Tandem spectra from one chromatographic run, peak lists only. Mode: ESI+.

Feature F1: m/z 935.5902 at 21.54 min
635.444;1.000 613.269;0.543 369.183;0.298 557.207;0.289 669.332;0.284 636.447;0.271 313.120;0.207 447.287;0.206 614.273;0.120 181.026;0.109 670.336;0.070 558.210;0.052 283.110;0.036 370.186;0.036 579.382;0.034 448.291;0.029 314.124;0.022 245.094;0.021

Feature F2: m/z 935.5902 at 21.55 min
635.407;1.000 879.456;0.256 669.278;0.240 613.234;0.095

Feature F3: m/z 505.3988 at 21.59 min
497.108;1.000 505.395;0.987 487.416;0.564 488.252;0.324 252.985;0.212 447.121;0.126 486.491;0.121 235.254;0.120 436.904;0.114 445.236;0.094 385.256;0.092 153.130;0.091 470.274;0.085 477.317;0.078 469.189;0.078 377.198;0.069 447.904;0.067 389.444;0.061

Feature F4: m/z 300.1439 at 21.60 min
283.184;1.000 282.215;0.591 258.187;0.287 245.054;0.253 240.256;0.193 241.008;0.177 137.985;0.106 150.167;0.074 202.243;0.074 264.246;0.065 215.046;0.061 225.273;0.059 219.227;0.057 255.053;0.057 257.213;0.057 154.855;0.056 243.164;0.052 167.925;0.050

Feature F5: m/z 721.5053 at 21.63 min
184.073;1.000 667.477;0.232 185.074;0.109 307.185;0.102 472.737;0.095 497.076;0.093 90.003;0.091 165.072;0.090 445.285;0.090 327.810;0.089 278.237;0.088 112.959;0.084 366.431;0.082

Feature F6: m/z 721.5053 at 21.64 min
685.310;1.000 703.575;0.882 663.472;0.606 661.542;0.578 704.536;0.555 184.002;0.460 636.309;0.451 702.808;0.381 604.565;0.255 283.201;0.184 449.295;0.180 633.414;0.177 469.378;0.155 623.457;0.147 675.449;0.144 689.956;0.142 664.282;0.141 605.461;0.137

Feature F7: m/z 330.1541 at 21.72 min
186.020;1.000 270.170;0.868 312.250;0.570 268.309;0.505 207.106;0.286 145.118;0.249 311.274;0.245 272.213;0.218 258.140;0.199 313.108;0.153 237.246;0.142 213.102;0.115 269.204;0.099 271.112;0.096 256.253;0.093 184.964;0.087 215.151;0.084 142.982;0.081

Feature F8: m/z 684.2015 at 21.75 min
341.018;1.000 355.070;0.547 359.029;0.430 221.084;0.415 429.089;0.318 149.045;0.189 281.051;0.174 225.043;0.173 400.985;0.145 285.010;0.119 207.032;0.114 147.066;0.114 266.999;0.097 239.095;0.079 299.062;0.072 475.004;0.059 223.064;0.051 324.987;0.030

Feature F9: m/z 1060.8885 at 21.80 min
1002.801;1.000 702.645;0.948 1002.091;0.131 701.813;0.053

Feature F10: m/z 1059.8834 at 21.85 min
1001.876;1.000 701.729;0.885 1001.256;0.111 700.884;0.033

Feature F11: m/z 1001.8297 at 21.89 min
701.683;1.000 402.215;0.238 245.094;0.123 246.100;0.106 401.208;0.047 189.031;0.045 302.162;0.023 700.669;0.023 190.038;0.022

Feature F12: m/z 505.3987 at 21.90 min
239.132;1.000 221.122;0.812 179.112;0.717 447.286;0.608 161.100;0.546 295.258;0.286 163.015;0.284 294.255;0.251 164.155;0.152 193.814;0.143 461.014;0.143 108.082;0.135 205.932;0.131 291.727;0.130 137.073;0.128

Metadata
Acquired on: LTQ Velos ETD
Run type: pooled QC
Method: lipidomics LC-MS/MS positive mode
Project: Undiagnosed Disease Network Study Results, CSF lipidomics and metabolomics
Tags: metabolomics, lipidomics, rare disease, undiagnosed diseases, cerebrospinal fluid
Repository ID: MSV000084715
